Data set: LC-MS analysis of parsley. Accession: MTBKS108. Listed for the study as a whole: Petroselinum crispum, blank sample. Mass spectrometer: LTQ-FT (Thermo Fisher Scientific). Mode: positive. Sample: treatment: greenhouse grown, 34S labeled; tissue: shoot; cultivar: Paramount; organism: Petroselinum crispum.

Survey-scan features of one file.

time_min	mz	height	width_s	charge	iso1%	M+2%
38.99	480.486	2.3e4	29	-	-	-
39.01	547.297	6.0e4	11	1	21	-
39.01	385.243	5.8e4	14	1	17	-
39.01	549.125	5.8e4	16	1	34	-
39.01	757.220	3.5e4	9	1	40	-
39.01	372.223	2.8e4	7	-	-	-
39.01	684.235	2.1e4	18	-	-	-
39.04	585.252	1.2e5	14	1	23	8
39.04	382.207	6.5e4	18	1	17	-
39.04	356.096	3.3e4	14	-	-	-
39.04	526.229	2.8e4	8	-	-	-
39.04	569.279	2.8e4	14	-	-	-
39.04	365.181	2.5e4	16	-	-	-
39.04	466.229	2.1e4	18	-	-	-
39.08	667.151	2.9e4	20	1	34	-
39.08	581.610	2.6e4	14	-	-	-
39.08	538.286	2.4e4	16	-	-	-
39.08	526.218	2.2e4	10	-	-	-
39.11	595.167	7.9e4	17	1	30	-
39.15	482.260	9.5e4	14	1	23	-
39.15	354.176	3.7e4	18	1	15	-
39.15	284.171	2.1e4	16	-	-	-
39.18	451.124	3.8e4	18	1	24	-
39.18	450.197	3.1e4	16	1	20	-
39.18	522.219	2.4e4	18	1	27	-
39.18	650.078	2.3e4	16	-	-	-
39.18	456.244	2.2e4	30	1	26	-
39.18	581.650	2.2e4	12	-	-	-
39.24	344.173	1.1e5	14	1	11	-
39.24	389.217	4.1e4	37	-	-	-
39.24	526.233	2.8e4	10	-	-	-
39.24	365.103	2.3e4	16	-	-	-
39.28	638.360	1.0e5	14	1	26	6
39.28	372.205	7.3e4	16	1	13	-
39.28	521.260	4.7e4	14	1	31	-
39.28	566.208	3.5e4	20	1	21	-
39.28	501.161	2.4e4	20	-	-	-
39.31	464.139	6.5e4	14	1	20	-
39.31	462.143	4.5e4	10	1	23	-
39.31	561.218	4.4e4	14	1	24	-
39.31	582.276	2.7e4	16	1	33	-
39.34	415.254	1.1e5	14	1	19	-
39.34	726.412	8.0e4	14	1	37	8
39.34	460.312	7.2e4	16	1	25	-
39.34	661.307	4.6e4	14	1	28	-
39.34	665.375	4.5e4	12	1	31	-
39.34	453.210	4.4e4	14	1	26	-
39.34	526.239	3.3e4	64	-	-	-
39.34	536.274	3.1e4	18	-	-	-
39.34	536.198	2.5e4	22	1	26	-
39.37	483.280	5.9e4	12	1	25	-
39.37	371.228	3.6e4	14	-	-	-
39.37	315.180	2.6e4	18	-	-	-
39.37	500.150	2.4e4	14	-	-	-
39.37	997.297	2.2e4	10	1	62	-
39.41	526.228	2.7e4	15	-	-	-
39.44	526.250	1.2e5	32	1	23	-
39.44	622.274	2.8e4	13	-	-	-
39.48	521.202	3.9e4	17	1	30	-
39.48	430.228	2.7e4	15	-	-	-
39.48	581.625	2.5e4	25	-	-	-
39.48	491.213	2.1e4	23	1	31	-
39.51	556.239	4.0e4	15	1	31	-
39.55	714.189	4.2e4	13	1	29	-
39.55	422.202	3.4e4	19	1	23	-
39.55	1393.318	2.9e4	10	1	47	-
39.62	859.215	8.2e4	13	1	44	13
39.62	432.260	6.8e4	14	1	24	-
39.62	813.209	4.4e4	14	1	38	-
39.62	562.271	3.3e4	14	1	30	-
39.65	790.423	8.4e4	12	1	43	9
39.65	404.228	8.1e4	16	1	24	-
39.65	595.166	4.6e4	20	1	28	-
39.65	369.191	3.7e4	12	1	17	-
39.69	414.234	7.8e4	14	1	17	-
39.69	631.261	7.4e4	12	1	34	-
39.69	613.250	7.0e4	12	1	29	-
39.69	648.287	6.3e4	12	1	28	-
39.69	786.413	4.7e4	12	1	43	-
39.69	519.244	3.8e4	14	1	26	-
39.69	442.265	2.4e4	14	-	-	-
39.72	681.167	6.9e4	14	1	35	-
39.72	866.440	5.3e4	14	1	66	12
39.72	339.092	3.1e4	32	1	14	-
39.72	483.198	2.5e4	30	1	29	43
39.75	445.207	3.9e4	16	1	23	-
39.75	526.221	3.3e4	27	-	-	-
39.75	546.219	3.2e4	15	1	28	-
39.75	581.613	3.1e4	20	-	-	-
39.75	613.921	2.5e4	19	-	-	-
39.78	550.344	1.1e5	12	1	25	-
39.78	479.213	6.4e4	25	1	17	-
39.78	625.177	6.0e4	14	1	28	-
39.78	389.217	2.8e4	15	1	26	-
39.78	581.592	2.2e4	13	-	-	-
39.82	465.233	3.5e4	13	1	16	-
39.82	615.305	3.3e4	11	1	21	-
39.82	565.119	3.2e4	13	1	28	-
39.82	569.281	2.7e4	15	1	23	38
39.82	526.195	2.2e4	15	-	-	-
39.82	689.282	2.2e4	11	-	-	-
39.85	425.093	4.5e4	19	1	19	-
39.85	549.124	4.4e4	13	1	22	-
39.85	478.229	2.9e4	27	1	31	-
39.88	499.239	3.6e4	19	1	21	-
39.88	667.151	3.4e4	15	1	28	-
39.88	581.598	2.8e4	11	-	-	-
39.88	526.206	2.7e4	15	-	-	-
39.88	650.016	2.6e4	13	-	-	-
39.91	395.150	5.5e4	15	1	13	-
39.91	379.176	4.2e4	15	1	19	-
39.91	701.266	2.5e4	13	1	39	-
39.94	500.177	4.6e4	16	1	20	-
39.94	650.028	3.2e4	29	-	-	-
39.94	480.462	2.4e4	12	-	-	-
39.94	736.699	2.3e4	29	-	-	-
39.97	496.239	4.9e4	34	1	19	-
39.97	451.215	4.1e4	16	1	22	-
39.97	517.203	2.5e4	16	-	-	-
40.04	714.261	5.2e4	14	1	32	-
40.04	536.180	2.2e4	14	-	-	-
40.07	636.381	7.0e4	14	1	35	-
40.07	314.217	6.8e4	16	1	17	-
40.07	429.269	5.1e4	12	1	19	-
40.07	629.279	4.5e4	14	1	20	-
40.07	591.323	4.2e4	12	1	23	-
40.07	297.191	2.4e4	16	-	-	-
40.07	581.602	2.4e4	16	-	-	-
40.07	526.212	2.2e4	31	-	-	-
40.11	581.625	3.1e4	30	-	-	-
40.11	650.039	2.7e4	26	-	-	-
40.11	770.439	2.6e4	12	1	35	-
40.11	538.176	2.5e4	16	1	30	-
40.11	613.927	2.3e4	24	-	-	-
40.14	352.160	7.2e4	16	1	16	-
40.14	485.129	3.3e4	24	-	-	-
40.18	522.218	8.5e4	14	1	23	-
40.18	340.103	4.0e4	20	-	-	-
40.18	459.698	3.8e4	10	2	46	-
40.18	681.167	3.3e4	14	1	36	-
40.18	727.148	2.7e4	16	-	-	-
40.21	406.244	9.6e4	16	1	22	-
40.21	565.119	3.9e4	14	1	27	-
40.21	441.233	3.7e4	12	1	25	-
40.21	431.155	2.5e4	18	-	-	-
40.21	650.013	2.2e4	14	-	-	-
40.25	682.386	6.0e4	14	1	29	-
40.25	517.228	4.1e4	14	1	20	-
40.25	528.265	2.2e4	14	-	-	-
40.28	443.298	3.4e4	12	-	-	-
40.31	526.228	8.1e4	16	1	26	-
40.31	631.260	6.1e4	16	1	28	-
40.35	447.223	5.0e4	14	1	25	-
40.35	502.166	3.0e4	14	1	18	-
40.35	404.228	2.3e4	14	-	-	-
40.38	783.162	7.8e4	14	-	-	-
40.38	416.249	4.2e4	16	1	21	-
40.41	400.218	1.0e5	14	1	13	-
40.41	526.241	2.2e4	10	-	-	-
40.45	504.338	8.7e4	14	1	26	-
40.45	497.236	6.4e4	12	1	18	-
40.52	398.202	5.1e4	14	1	19	10
40.52	813.209	4.5e4	14	1	38	10
40.52	508.203	2.9e4	18	1	33	-
40.52	666.261	2.3e4	16	1	33	-
40.52	613.935	2.2e4	35	-	-	-
40.55	499.239	7.6e4	14	1	20	-
40.55	621.182	6.0e4	12	1	31	-
40.55	627.156	5.2e4	10	1	24	-
40.55	522.182	4.2e4	19	1	23	-
40.55	353.163	3.1e4	16	-	-	-
40.55	430.134	2.2e4	19	1	29	-
40.58	571.224	1.0e5	19	1	24	-
40.58	384.223	6.0e4	14	1	19	-
40.58	390.140	2.9e4	21	1	22	-
40.58	409.129	2.4e4	16	-	-	-
40.58	659.331	2.1e4	10	-	-	-
40.62	588.250	4.8e4	16	1	22	-
40.65	521.187	4.4e4	23	-	-	-
40.65	433.171	2.9e4	20	1	25	-
40.65	468.208	2.8e4	16	1	21	-
40.65	413.108	2.7e4	18	-	-	-
40.65	503.191	2.7e4	18	1	32	72
40.65	460.239	2.2e4	16	1	19	-
40.69	594.370	7.3e4	12	1	25	-
40.69	404.119	6.2e4	18	1	18	-
40.69	341.138	5.9e4	14	1	21	8
40.69	562.177	3.6e4	16	1	32	-
40.69	415.254	3.4e4	14	-	-	-
40.69	538.213	3.0e4	25	1	20	39
40.69	650.053	2.4e4	12	-	-	-
40.72	757.219	4.4e4	12	1	28	-
40.72	491.212	2.5e4	14	1	27	-
40.72	609.203	2.4e4	14	1	30	-
40.76	606.297	2.3e4	14	1	36	-
40.76	183.086	2.2e4	162	-	-	-
40.79	328.196	8.1e4	8	-	-	-
40.79	447.223	3.9e4	16	1	22	-
40.79	434.202	3.9e4	16	1	16	-
40.79	581.637	2.4e4	23	-	-	-
